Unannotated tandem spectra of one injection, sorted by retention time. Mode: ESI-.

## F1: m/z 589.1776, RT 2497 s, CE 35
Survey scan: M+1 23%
#m/z (Th)	intensity
417.2400	100.0
545.2620	41.7
571.2199	38.3
529.2342	26.7
527.2214	24.0
399.2180	23.7
373.1694	23.0
418.2177	19.5
572.2629	10.8
546.3540	9.0
528.2616	8.9
530.2573	7.0
241.0826	6.1
400.2034	5.6
285.2120	3.7
374.2228	3.5
553.2624	2.6
189.1602	2.5

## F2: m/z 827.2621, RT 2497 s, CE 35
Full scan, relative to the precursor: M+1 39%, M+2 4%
#m/z (Th)	intensity
810.1347	100.0
784.4608	44.9
707.1763	38.0
746.6082	25.7
652.4756	23.1
765.2457	17.2
689.5263	13.1
742.3887	11.9
471.2633	8.3
490.4603	8.1
651.4230	7.8
634.5145	7.8
639.1219	7.0
810.7692	6.8
682.3229	6.1
364.3391	6.1
791.5925	6.0
411.8627	5.8
648.5302	5.3
633.2156	5.2
696.0330	5.1
738.4196	5.0

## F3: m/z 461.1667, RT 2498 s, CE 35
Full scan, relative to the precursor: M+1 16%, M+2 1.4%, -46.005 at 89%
#m/z (Th)	intensity
416.2227	100.0
367.2161	46.3
293.1747	42.5
329.1747	26.4
368.2730	19.6
300.1746	18.8
330.2469	18.0
299.1149	17.0
148.8954	15.5
161.0119	15.1
235.0714	13.0
374.1582	10.8
233.0331	10.1
443.1783	8.6
233.8434	6.8
294.2065	5.8
190.9097	5.6
444.1460	5.6
212.1720	5.5
447.3389	5.1
418.4123	4.3
310.9908	3.9

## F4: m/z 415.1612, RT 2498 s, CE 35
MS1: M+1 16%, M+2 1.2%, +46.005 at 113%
#m/z (Th)	intensity
371.1512	100.0
148.9805	58.0
397.2051	35.7
372.2560	31.1
398.2440	18.9
190.9875	17.8
149.9962	15.3
220.8314	12.9
153.0545	12.2
251.0571	12.0
192.0867	10.4
131.0464	9.6
293.0500	8.6
315.1641	7.2
294.0966	5.9
311.0456	4.5
222.0031	4.4
252.1275	4.4
211.2086	4.1
152.0539	3.9
312.2488	3.9
275.1036	3.9

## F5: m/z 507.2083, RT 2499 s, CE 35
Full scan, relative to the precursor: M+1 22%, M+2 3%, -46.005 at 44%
#m/z (Th)	intensity
463.2320	100.0
462.3751	24.8
491.3521	23.0
490.5547	22.0
449.3452	13.6
448.4495	12.7
465.2319	11.6
461.2562	5.4
410.8983	4.3
347.3979	4.0
329.4086	3.8
175.0589	3.3
273.3401	3.3
447.2819	3.3
333.2899	3.3
391.4048	2.9
367.2040	2.8
346.7543	2.6

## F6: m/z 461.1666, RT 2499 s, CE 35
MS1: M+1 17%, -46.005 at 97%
#m/z (Th)	intensity
416.2596	100.0
368.2580	23.2
367.1684	20.5
374.1660	18.8
293.0520	17.9
330.0378	14.5
294.2097	12.7
329.1915	11.3
300.1309	8.9
235.1897	8.2
299.1542	7.9
236.0751	7.4
444.2839	6.6
148.9368	6.2
233.0506	5.6
160.9264	5.3
161.8949	4.4
234.1159	3.9
415.2755	3.5
312.0840	3.4
150.0650	3.2
418.2354	3.2

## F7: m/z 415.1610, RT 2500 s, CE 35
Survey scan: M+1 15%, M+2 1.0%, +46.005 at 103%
#m/z (Th)	intensity
371.1614	100.0
148.9125	81.3
397.1794	62.9
372.1321	38.8
149.9612	22.2
398.1689	20.6
251.0169	17.3
190.9557	16.9
130.9815	14.7
153.0024	14.4
315.1812	10.0
143.0281	9.1
293.1500	8.7
192.0184	8.1
160.9179	7.5
311.0281	7.1
294.2124	6.4
152.0007	5.0
311.9606	4.6
144.1179	3.9
131.9343	3.7
252.1489	3.4

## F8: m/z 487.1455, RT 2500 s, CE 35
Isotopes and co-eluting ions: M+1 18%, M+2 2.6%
#m/z (Th)	intensity
323.1902	100.0
161.0159	12.0
443.0995	9.7
469.0546	7.6
162.9847	7.3
325.1272	6.4
178.9899	3.8
407.3256	3.1
427.1898	3.1
355.1512	3.0
425.3130	2.3
307.1727	2.3
152.9138	2.3

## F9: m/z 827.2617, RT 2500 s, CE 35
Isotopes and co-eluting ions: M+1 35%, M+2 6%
#m/z (Th)	intensity
810.4493	100.0
651.3799	56.8
665.6452	51.3
694.3750	46.0
647.2816	40.0
784.4293	39.1
666.3719	37.4
648.4116	35.7
652.2911	34.6
813.6160	33.7
687.2690	31.8
751.4999	28.4
809.4805	23.6
772.1824	23.4
489.2818	22.4
792.4527	21.8
384.0608	19.9
756.1528	19.9
361.1283	18.4
797.4075	18.1
454.1860	17.6
705.5350	17.5

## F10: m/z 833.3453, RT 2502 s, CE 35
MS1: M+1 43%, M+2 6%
#m/z (Th)	intensity
788.9257	100.0
815.3082	62.9
657.3788	55.9
803.3643	51.0
743.2375	35.3
373.1259	33.6
495.2205	31.8
710.2851	28.0
742.0295	27.2
656.5344	26.4
814.2238	24.6
783.9123	23.4
477.3541	23.4
415.2260	23.0
671.2386	22.5
717.2475	21.3
485.2658	20.8
447.0468	20.7
716.0964	19.0
713.1796	17.8
785.1263	17.3
487.1739	17.1

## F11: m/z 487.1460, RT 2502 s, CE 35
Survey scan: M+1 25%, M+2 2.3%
#m/z (Th)	intensity
323.1444	100.0
443.0992	14.9
163.1023	12.3
160.9882	11.4
469.2564	8.1
325.1739	6.4
407.2988	4.5
153.1107	3.3
143.0329	2.9
315.0374	2.6
427.0857	2.6
424.9916	2.4
220.9328	2.3
179.1293	2.2

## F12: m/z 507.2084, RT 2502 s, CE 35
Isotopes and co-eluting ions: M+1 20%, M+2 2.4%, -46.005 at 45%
#m/z (Th)	intensity
462.3178	100.0
448.3236	53.5
490.3113	42.7
461.3186	13.7
273.2466	8.3
472.3094	6.9
333.3964	4.3
328.2222	4.0
446.2663	3.9
430.4630	2.8
489.4988	2.8

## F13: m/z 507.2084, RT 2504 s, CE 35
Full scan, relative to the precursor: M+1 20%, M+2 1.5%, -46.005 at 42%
#m/z (Th)	intensity
462.3160	100.0
448.3144	23.5
490.4402	17.9
461.5400	11.3
273.2356	3.8
489.7965	2.2

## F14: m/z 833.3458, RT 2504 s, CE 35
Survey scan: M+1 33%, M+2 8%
#m/z (Th)	intensity
789.3537	100.0
814.7349	94.8
657.3466	61.9
670.8959	46.6
716.3353	23.4
441.2198	20.4
801.3090	19.2
712.3772	18.3
773.3326	17.4
638.2677	17.4
373.0710	17.3
753.3667	17.2
495.3589	16.8
417.2646	16.7
771.2660	15.6
717.5064	15.2
656.4736	14.6
710.3188	14.1
784.9837	13.0
803.2288	12.9
415.1356	12.7
627.2437	11.5

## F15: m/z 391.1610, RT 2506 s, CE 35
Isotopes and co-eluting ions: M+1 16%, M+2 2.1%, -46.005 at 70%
#m/z (Th)	intensity
373.3185	100.0
345.3088	27.5
229.2504	17.0
257.0948	9.1
344.2889	8.4
131.0282	8.2
305.2512	7.5
331.2909	6.9
347.6724	6.6
159.0821	6.4
247.1643	3.9
285.1476	3.9

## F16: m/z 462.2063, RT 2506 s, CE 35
#m/z (Th)	intensity
416.1456	100.0
368.2263	38.2
148.9918	30.7
330.1714	27.9
294.2009	24.4
293.2589	23.9
149.9779	21.2
374.1653	17.1
367.1379	17.1
161.0006	12.8
444.2430	12.4
300.1958	11.5
191.0814	11.3
310.8914	10.6
415.1854	10.5
233.9675	9.6
300.9794	9.6
220.9963	9.0
299.0276	8.6
192.0870	8.6
418.1783	7.2
235.1559	6.9

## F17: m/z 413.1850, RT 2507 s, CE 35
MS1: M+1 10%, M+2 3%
#m/z (Th)	intensity
395.2928	100.0
379.2511	3.5
293.1737	2.9
397.3304	2.7

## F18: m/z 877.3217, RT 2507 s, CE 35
#m/z (Th)	intensity
835.1293	100.0
861.1696	47.5
860.3998	32.8
461.2109	29.8
439.1624	28.3
710.5530	27.1
541.4495	25.2
615.2750	24.9
849.3174	21.6
818.8672	21.4
447.2570	20.7
681.1817	19.7
522.1851	18.3
717.4220	15.1
533.2796	14.7
415.3413	14.4
563.0059	12.9
793.3681	12.0
846.2476	11.9
847.9568	11.9
571.3573	11.8
816.9444	10.8

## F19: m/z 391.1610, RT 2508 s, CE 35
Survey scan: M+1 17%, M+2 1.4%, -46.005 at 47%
#m/z (Th)	intensity
373.1416	100.0
345.1180	37.1
229.0752	20.7
317.2509	15.3
347.3038	8.8
195.1790	5.3
236.1897	4.9
136.8882	4.2
310.9832	4.0
331.2934	3.9
259.0041	3.5
197.2292	3.2
303.2881	3.0
215.2428	2.8
211.2194	2.4

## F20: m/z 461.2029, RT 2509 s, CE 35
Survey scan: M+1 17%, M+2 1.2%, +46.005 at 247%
#m/z (Th)	intensity
367.0941	100.0
294.1599	85.1
368.1531	84.1
415.9764	80.1
148.9635	78.3
330.2077	77.5
293.1400	59.8
374.0871	50.9
235.0898	44.8
192.0777	39.7
444.1504	36.3
191.0554	34.6
311.3673	25.7
236.0846	23.2
233.1007	22.3
160.9088	20.9
329.2102	19.8
300.1905	19.3
418.3861	19.2
220.8997	17.8
234.1226	16.0
299.2032	12.2

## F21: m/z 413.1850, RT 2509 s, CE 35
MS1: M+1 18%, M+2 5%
#m/z (Th)	intensity
395.2524	100.0
397.1343	2.6
379.2925	2.5
293.1505	2.1

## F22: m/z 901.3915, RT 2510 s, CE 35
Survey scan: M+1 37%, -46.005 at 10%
#m/z (Th)	intensity
857.2648	100.0
439.3843	93.9
725.3975	54.8
739.3195	28.1
841.3823	25.4
815.3204	22.1
883.3115	21.9
780.5063	19.7
618.4990	19.0
571.1619	18.4
770.5930	17.9
485.2833	16.7
799.1459	16.3
765.0444	15.1
447.1224	15.1
781.2260	13.0
555.2136	12.5
660.1567	12.3
714.4739	12.2
327.1555	12.0
399.1582	11.9
567.0225	11.5

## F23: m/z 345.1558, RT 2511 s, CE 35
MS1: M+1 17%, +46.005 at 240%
#m/z (Th)	intensity
183.1117	100.0
160.9650	55.5
158.8541	10.4
113.0008	6.0
142.9976	5.5
327.0491	5.2
101.0652	4.9
301.2771	4.0
300.1293	2.3
287.2446	2.3
242.1857	2.1

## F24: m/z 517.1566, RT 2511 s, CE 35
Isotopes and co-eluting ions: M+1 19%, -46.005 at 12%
#m/z (Th)	intensity
179.0980	100.0
164.0583	53.7
337.2306	21.9
459.2454	17.7
417.2760	16.5
499.3151	15.2
399.1044	11.4
341.1299	9.7
471.2332	5.2
354.1759	4.2
472.9846	3.2
355.2438	2.9
498.6594	2.8
175.0561	2.7
385.2562	2.6
319.1451	2.5

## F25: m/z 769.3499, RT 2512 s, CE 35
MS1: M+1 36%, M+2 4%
#m/z (Th)	intensity
307.1298	100.0
725.2244	45.6
439.2253	33.9
751.1862	20.6
593.3442	16.9
648.4694	8.6
423.0489	7.3
707.2680	6.8
733.3763	5.0
601.0919	4.8
269.1453	4.3
431.3561	4.2
607.3532	3.7
685.1717	3.7
347.2774	3.6
681.0379	3.6
461.2299	3.4
614.2998	3.4
507.3476	3.4
628.3331	3.3
592.3897	3.1
538.9479	3.1

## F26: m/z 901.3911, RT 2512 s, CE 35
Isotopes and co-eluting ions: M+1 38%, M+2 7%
#m/z (Th)	intensity
439.2639	100.0
725.4227	73.8
883.2572	68.9
857.3333	46.5
780.3753	25.2
856.4553	18.2
778.5821	17.2
871.4218	13.5
567.3698	9.7
776.1347	9.2
341.2531	8.6
594.2917	8.6
460.9028	8.1
409.4584	7.6
479.7265	7.5
703.4114	7.5
886.3143	7.5
399.0266	7.1
607.3422	6.7
673.0921	6.5
813.2624	6.5
811.7960	6.4

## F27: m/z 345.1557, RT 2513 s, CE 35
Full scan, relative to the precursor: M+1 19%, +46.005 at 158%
#m/z (Th)	intensity
183.0388	100.0
160.9992	53.5
300.1245	6.0
113.0213	5.9
158.9552	4.7
101.0060	4.3
147.1129	2.8
142.8415	2.4

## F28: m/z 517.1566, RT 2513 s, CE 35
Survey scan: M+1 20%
#m/z (Th)	intensity
179.0341	100.0
164.1307	40.7
337.1054	16.5
499.2101	15.4
459.1550	14.6
417.1125	11.6
341.1232	11.2
354.1431	9.3
399.1210	7.4
353.1722	4.7
319.1435	4.1
471.1886	3.9
175.0682	3.8
473.0498	2.3
217.1069	2.1

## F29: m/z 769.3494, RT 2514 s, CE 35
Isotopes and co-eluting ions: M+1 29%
#m/z (Th)	intensity
307.2232	100.0
751.3380	62.9
725.0338	57.6
439.1542	25.6
725.6791	15.9
679.2232	15.9
593.1022	14.6
607.3708	10.4
563.1647	10.4
649.2127	10.0
739.5848	9.8
737.4337	8.6
579.2817	8.2
269.0446	8.0
520.4509	7.8
461.0885	7.5
593.7557	7.3
733.2978	7.2
602.3946	6.8
570.7491	6.3
257.1411	5.7
623.3531	5.6

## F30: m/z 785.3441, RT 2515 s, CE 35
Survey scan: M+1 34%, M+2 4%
#m/z (Th)	intensity
741.3514	100.0
609.2178	25.6
447.2480	17.2
767.1280	16.9
662.2834	14.6
439.2832	12.5
563.4831	10.0
737.2662	9.0
669.3642	8.1
564.3491	7.9
753.3870	7.7
299.2367	6.8
438.1497	6.0
739.9814	5.5
591.1602	5.4
327.1417	5.2
694.9291	4.9
661.0712	4.6
739.0305	4.5
511.3678	4.2
284.0865	3.9
755.3882	3.7

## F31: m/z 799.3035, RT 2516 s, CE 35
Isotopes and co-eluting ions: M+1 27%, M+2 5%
#m/z (Th)	intensity
755.4334	100.0
337.1852	38.9
781.0757	25.9
711.1393	13.2
754.3647	11.7
299.0353	11.7
677.3458	10.9
623.4039	9.8
313.2721	5.4
605.1575	5.0
653.3463	4.8
666.4229	4.3
284.2183	4.3
491.2186	4.1
709.4289	4.0
618.4782	3.9
739.1326	3.7
713.3553	3.4
769.0018	3.3
633.2785	3.3
283.1642	3.2
359.1732	2.9

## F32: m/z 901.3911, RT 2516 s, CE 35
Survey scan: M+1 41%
#m/z (Th)	intensity
884.3029	100.0
858.3040	82.2
439.2166	81.7
812.2944	78.6
781.8364	73.0
756.1990	66.8
779.3250	65.9
866.7534	48.3
770.2930	44.9
644.3756	37.4
680.5134	36.0
620.1989	33.9
514.2146	33.8
709.9921	27.6
608.1231	25.3
440.1195	25.0
560.2134	22.2
309.0841	20.9
754.2947	20.0
500.4244	19.6
526.2092	19.5
594.3913	16.3

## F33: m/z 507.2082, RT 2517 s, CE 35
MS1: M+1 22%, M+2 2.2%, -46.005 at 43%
#m/z (Th)	intensity
461.2632	100.0
489.2895	8.6
488.1462	2.5
447.3232	2.1

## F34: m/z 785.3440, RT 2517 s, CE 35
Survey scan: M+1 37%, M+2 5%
#m/z (Th)	intensity
741.2884	100.0
662.1674	39.7
767.2005	34.3
609.0949	32.0
447.2042	17.8
564.3101	14.3
723.3014	9.2
439.1633	8.6
698.0158	8.6
749.3785	7.2
589.3368	6.2
755.1841	6.1
725.1907	5.6
565.3359	5.3
618.5052	4.9
490.2883	4.8
591.4063	4.7
267.1325	4.5
327.0493	4.4
623.2573	4.4
695.2480	4.3
493.3828	4.2

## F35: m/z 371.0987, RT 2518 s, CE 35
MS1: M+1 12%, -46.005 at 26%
#m/z (Th)	intensity
249.0732	100.0
231.1166	5.5
209.1464	5.1
353.0909	2.8
121.0448	2.1

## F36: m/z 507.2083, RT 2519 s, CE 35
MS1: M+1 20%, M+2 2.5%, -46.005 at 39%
#m/z (Th)	intensity
461.1954	100.0

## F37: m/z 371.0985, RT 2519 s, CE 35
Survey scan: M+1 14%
#m/z (Th)	intensity
249.0880	100.0
231.1377	5.7
209.0185	3.1
353.1781	2.6
121.0165	2.4

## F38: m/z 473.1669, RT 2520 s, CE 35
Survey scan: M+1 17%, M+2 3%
#m/z (Th)	intensity
269.1586	100.0
268.0073	32.6
455.2223	17.4
413.1465	16.9
297.0871	6.3
311.1704	5.6
411.2874	5.2
175.1006	4.9
161.0668	4.8
427.1407	2.8
437.2793	2.6
270.2134	2.5
355.2380	2.4

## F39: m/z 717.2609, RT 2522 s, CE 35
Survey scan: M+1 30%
#m/z (Th)	intensity
698.4711	100.0
699.3777	64.2
673.1566	48.9
540.2363	42.7
555.2322	27.4
379.3634	25.1
378.4495	21.7
581.0305	20.6
655.4510	20.2
417.2525	18.1
541.2612	17.8
700.4106	16.4
615.4576	15.0
668.9545	14.7
696.4102	14.3
584.3542	13.5
631.3441	12.6
493.0974	12.1
641.3790	11.4
553.1161	10.2
289.2151	9.8
429.7260	8.8

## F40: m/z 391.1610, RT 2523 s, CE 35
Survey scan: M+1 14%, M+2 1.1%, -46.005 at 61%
#m/z (Th)	intensity
374.4142	100.0
373.2747	58.3
346.3130	24.3
305.8527	15.6
377.3734	11.7
271.1209	10.1
376.2538	9.5
345.2012	5.6
272.1772	4.8
127.0060	3.8
115.9567	2.7
300.3541	2.2
231.2149	2.2

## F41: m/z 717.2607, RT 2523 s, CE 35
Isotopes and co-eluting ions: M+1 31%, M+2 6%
#m/z (Th)	intensity
699.3558	100.0
673.4106	99.8
698.3725	66.1
540.3064	50.6
555.1657	27.8
417.2914	27.2
575.0739	26.3
656.3233	23.2
371.2026	22.9
569.1810	20.8
685.4785	19.2
537.1352	16.7
318.0964	16.3
582.8439	14.3
399.2465	11.8
377.3183	11.6
637.2502	11.2
597.1197	11.0
626.0791	10.2
539.4155	10.0
671.2418	10.0
418.4835	9.9

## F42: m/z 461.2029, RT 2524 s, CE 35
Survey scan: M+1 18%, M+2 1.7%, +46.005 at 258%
#m/z (Th)	intensity
367.1176	100.0
292.9991	70.8
329.1735	48.9
149.0229	28.9
415.1773	27.7
235.0300	25.0
160.9789	20.0
191.1000	19.5
443.1046	18.8
233.1000	18.3
299.2374	10.8
417.2844	8.8
311.1046	8.3
251.0739	6.5
220.8542	5.1
143.1007	4.3
359.2210	3.8
413.0661	3.5
281.1948	3.1
446.2600	3.1
341.1825	2.9
298.1995	2.8

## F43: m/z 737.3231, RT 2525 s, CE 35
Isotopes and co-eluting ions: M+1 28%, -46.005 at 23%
#m/z (Th)	intensity
693.4371	100.0
719.3451	85.2
645.4116	81.2
327.2064	76.6
575.1857	55.6
692.7355	50.0
561.3387	47.7
677.3669	42.4
601.3720	38.5
663.2772	32.5
339.0693	26.7
589.7002	26.7
647.3627	26.1
705.4514	25.3
564.1665	25.2
507.3283	24.8
573.1144	23.2
631.2190	21.7
250.1411	20.6
659.4158	16.1
236.8597	15.8
574.2639	15.5

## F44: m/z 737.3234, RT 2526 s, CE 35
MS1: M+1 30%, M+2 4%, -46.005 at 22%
#m/z (Th)	intensity
645.3243	100.0
719.2088	82.2
561.4053	75.2
327.1190	64.2
339.2036	56.1
575.1343	48.1
677.3036	40.0
309.2073	24.7
693.1611	23.9
617.3372	20.6
614.4261	20.4
647.2078	16.6
663.4794	16.0
399.1146	15.9
649.4080	14.0
285.1026	13.9
701.4032	13.7
651.1400	13.6
601.4246	13.2
297.2104	12.9
533.3785	12.6
563.2206	12.5

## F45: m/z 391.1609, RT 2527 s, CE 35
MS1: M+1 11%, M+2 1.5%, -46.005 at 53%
#m/z (Th)	intensity
373.1606	100.0
374.1423	59.8
272.1543	18.0
376.3058	6.2
346.0795	5.3
377.1592	3.5
347.2529	3.0
271.2772	3.0
160.0337	2.6
356.6523	2.4

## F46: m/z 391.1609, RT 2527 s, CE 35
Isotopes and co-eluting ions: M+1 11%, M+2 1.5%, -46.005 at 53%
#m/z (Th)	intensity
148.9208	100.0
375.3005	99.8
190.9066	50.5
231.1001	34.8
374.2206	27.4
131.0744	21.0
293.0913	20.5
261.1620	16.3
148.1333	13.4
179.0175	13.3
347.1391	11.3
251.0967	10.6
357.2942	9.1
160.9089	8.3
213.1909	7.5
219.8001	7.4
249.1271	6.3
125.0928	6.1
220.8050	5.8
273.1500	5.8
112.9846	5.2
118.9892	5.0

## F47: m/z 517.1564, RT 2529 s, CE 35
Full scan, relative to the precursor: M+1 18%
#m/z (Th)	intensity
474.1984	100.0
500.2188	83.3
400.2075	66.1
399.2532	35.5
473.2922	30.8
418.1609	27.3
460.2748	18.2
499.3256	15.5
417.1642	10.7
459.2565	9.1

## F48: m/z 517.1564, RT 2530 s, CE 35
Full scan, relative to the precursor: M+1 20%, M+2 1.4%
#m/z (Th)	intensity
474.1848	100.0
500.1838	80.3
473.2504	77.2
399.1882	64.0
400.1694	62.5
499.1664	46.6
418.1946	24.5
417.1782	24.4
460.2185	15.4
459.2407	15.1

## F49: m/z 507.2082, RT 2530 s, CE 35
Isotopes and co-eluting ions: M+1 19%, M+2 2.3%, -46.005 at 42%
#m/z (Th)	intensity
347.1830	100.0
491.2377	60.2
463.2924	35.8
329.3342	18.5
479.1401	11.1
461.2134	6.3
473.2467	4.2
421.7085	3.6
449.3445	3.3
270.8520	2.2
333.1432	2.2

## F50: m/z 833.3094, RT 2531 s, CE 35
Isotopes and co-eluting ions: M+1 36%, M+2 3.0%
#m/z (Th)	intensity
371.0969	100.0
814.8024	11.8
789.1160	7.9
815.4925	7.2
249.0631	5.9
657.4891	5.6
771.4476	4.7
417.4036	3.8
656.6158	3.4
485.1079	2.9
671.1898	2.5
495.2040	2.1
701.4474	2.0

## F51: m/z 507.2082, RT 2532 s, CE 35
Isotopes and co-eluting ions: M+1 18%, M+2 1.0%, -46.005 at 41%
#m/z (Th)	intensity
463.3276	100.0
347.1433	78.0
491.3968	32.9
461.1202	13.3
329.3442	8.9
473.3897	6.1
479.3192	4.7
490.6725	4.5
465.1450	3.8
448.8084	2.5
225.1945	2.1
299.2700	2.1
345.1700	2.1
462.1725	2.0

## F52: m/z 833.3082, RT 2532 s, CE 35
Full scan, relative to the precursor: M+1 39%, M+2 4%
#m/z (Th)	intensity
371.2630	100.0
815.3603	18.7
789.3476	8.4
657.2767	6.5
249.0627	6.3
525.3752	4.5
486.8170	3.5
773.2877	3.3
810.7874	3.2
771.4069	3.1
747.0457	3.1
801.3271	2.6
814.3329	2.3

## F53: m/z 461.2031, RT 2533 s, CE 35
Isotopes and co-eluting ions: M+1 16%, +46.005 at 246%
#m/z (Th)	intensity
148.9335	100.0
331.2095	84.8
293.0762	73.2
283.1868	62.9
191.0435	44.8
301.0020	31.8
294.0865	31.0
368.1669	27.9
250.9979	23.3
330.1058	20.3
367.0762	19.4
233.1437	18.7
160.9691	16.6
444.2541	13.3
445.3470	13.2
179.0488	12.7
303.0915	11.9
417.1519	11.5
234.0622	10.5
143.0171	8.9
419.2595	8.1
220.8293	7.1

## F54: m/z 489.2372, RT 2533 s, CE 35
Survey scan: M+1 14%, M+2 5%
#m/z (Th)	intensity
407.1956	100.0
227.1509	23.5
327.1478	16.5
284.0206	14.7
285.1195	10.4
471.3624	7.6
443.3871	7.2
357.1427	6.5
245.0291	5.7
459.2069	4.8
374.4116	3.4
328.0923	2.9
453.1178	2.7
243.0734	2.6
409.4401	2.5
313.2242	2.4
299.0399	2.1

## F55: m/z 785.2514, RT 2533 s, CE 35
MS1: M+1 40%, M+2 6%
#m/z (Th)	intensity
741.2741	100.0
609.1735	4.0
767.4019	2.5
766.4998	2.5

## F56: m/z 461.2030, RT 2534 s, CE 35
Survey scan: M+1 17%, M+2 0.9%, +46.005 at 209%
#m/z (Th)	intensity
148.8753	100.0
331.1723	70.8
293.1062	65.1
191.0543	57.0
294.1315	46.5
283.1968	44.9
250.8114	28.3
160.8736	27.6
368.1840	21.7
300.9834	20.6
232.9912	19.5
367.2689	17.1
179.1050	17.0
417.4908	15.9
444.4393	14.5
330.1788	13.3
445.2782	12.3
143.0884	11.8
221.1113	11.6
329.1683	9.9
234.0894	9.5
303.1982	8.1

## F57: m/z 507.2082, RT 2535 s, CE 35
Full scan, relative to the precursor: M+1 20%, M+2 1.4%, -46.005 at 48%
#m/z (Th)	intensity
462.3705	100.0
461.6847	47.4
490.3736	27.2
346.4302	12.1
463.9862	8.4
362.1891	6.2
345.3616	4.2
418.4823	4.2
421.1653	4.2
489.4896	4.1
347.2658	4.1
447.5081	4.0
376.2085	3.6
472.4349	3.2
386.0847	3.1
333.3361	2.8
304.0800	2.8
446.1903	2.3
160.0107	2.2
350.2653	2.1
363.2712	2.1
315.0313	2.1

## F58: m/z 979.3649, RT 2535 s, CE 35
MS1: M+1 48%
#m/z (Th)	intensity
961.2468	100.0
296.9788	81.3
456.1870	66.7
817.6370	63.9
579.3608	43.9
517.2781	43.3
605.4390	37.6
547.4544	32.2
515.5135	28.6
935.5688	28.2
516.2662	27.8
917.9116	25.1
816.4241	24.7
647.0220	21.0
863.8106	20.2
466.3439	19.6
892.4603	19.3
842.5473	17.4
803.4543	14.1
523.6222	9.6

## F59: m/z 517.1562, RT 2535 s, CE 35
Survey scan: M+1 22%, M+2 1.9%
#m/z (Th)	intensity
475.1981	100.0
501.1977	79.5
401.2079	54.9
474.4286	22.3
419.1862	22.0
400.2625	21.6
399.1484	13.2
418.2969	7.6
461.1695	7.4
473.1445	5.3
499.3313	3.1
500.2609	3.0
417.1569	2.7
314.1339	2.7
387.3721	2.7

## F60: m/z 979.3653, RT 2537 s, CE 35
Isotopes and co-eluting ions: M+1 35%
#m/z (Th)	intensity
961.5150	100.0
517.2039	70.8
427.1151	35.9
729.4760	34.7
935.6614	27.8
789.4836	21.2
803.6059	17.3
817.6099	17.3
657.2011	16.7
829.0639	16.1
841.2825	16.1
348.0515	13.9
520.6011	13.7
637.4099	13.7
931.4590	13.7
693.2690	12.5
679.3667	12.5
856.0037	10.1

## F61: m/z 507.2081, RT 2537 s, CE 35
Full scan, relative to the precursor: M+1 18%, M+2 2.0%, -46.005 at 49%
#m/z (Th)	intensity
462.3348	100.0
490.3505	45.4
346.9430	20.9
447.9167	12.5
421.2270	12.2
390.0841	9.3
328.4006	8.9
304.3670	7.7
448.5351	6.0
175.0953	5.3
376.3600	5.1
319.1609	4.6
428.0907	4.5
333.4035	4.1
329.3896	3.3
160.9669	3.2
464.3202	3.2
363.1429	3.1
314.1868	3.1
332.0508	3.0
437.8952	2.9
316.3188	2.8

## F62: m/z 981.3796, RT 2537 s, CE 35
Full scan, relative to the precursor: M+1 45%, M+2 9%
#m/z (Th)	intensity
517.5061	100.0
805.6326	63.0
609.4208	39.3
564.3623	36.1
495.1630	34.7
963.5310	34.5
789.4867	32.7
685.5939	24.7
836.3284	24.4
831.2797	24.0
949.5475	22.6
587.1759	20.7
819.4052	19.6
920.9871	19.4
481.0105	18.7
371.1241	18.6
784.0150	18.0
804.9913	16.7
801.6289	16.2
657.4359	12.6
363.1946	12.6
731.4609	12.6

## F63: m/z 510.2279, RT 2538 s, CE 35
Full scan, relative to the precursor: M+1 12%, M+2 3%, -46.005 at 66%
#m/z (Th)	intensity
348.2537	100.0
464.3088	97.8
347.3836	58.0
492.3176	57.1
330.2646	42.4
423.4496	32.1
493.3357	18.7
465.7075	11.5
422.8459	9.3
466.4233	9.1
480.3665	8.6
317.3009	7.6
495.4097	7.4
422.1477	6.9
452.1872	6.9
462.3962	6.8
332.8870	5.5
450.1505	5.1
334.3992	5.1
304.2670	4.9
474.2817	4.5
341.7594	4.5

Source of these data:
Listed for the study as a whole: Petroselinum crispum, blank sample
Mass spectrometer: LTQ-FT (Thermo Fisher Scientific)
Run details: tissue: shoot; treatment: greenhouse grown, 34S labeled; organism: Petroselinum crispum
Study: LC-MS analysis of parsley
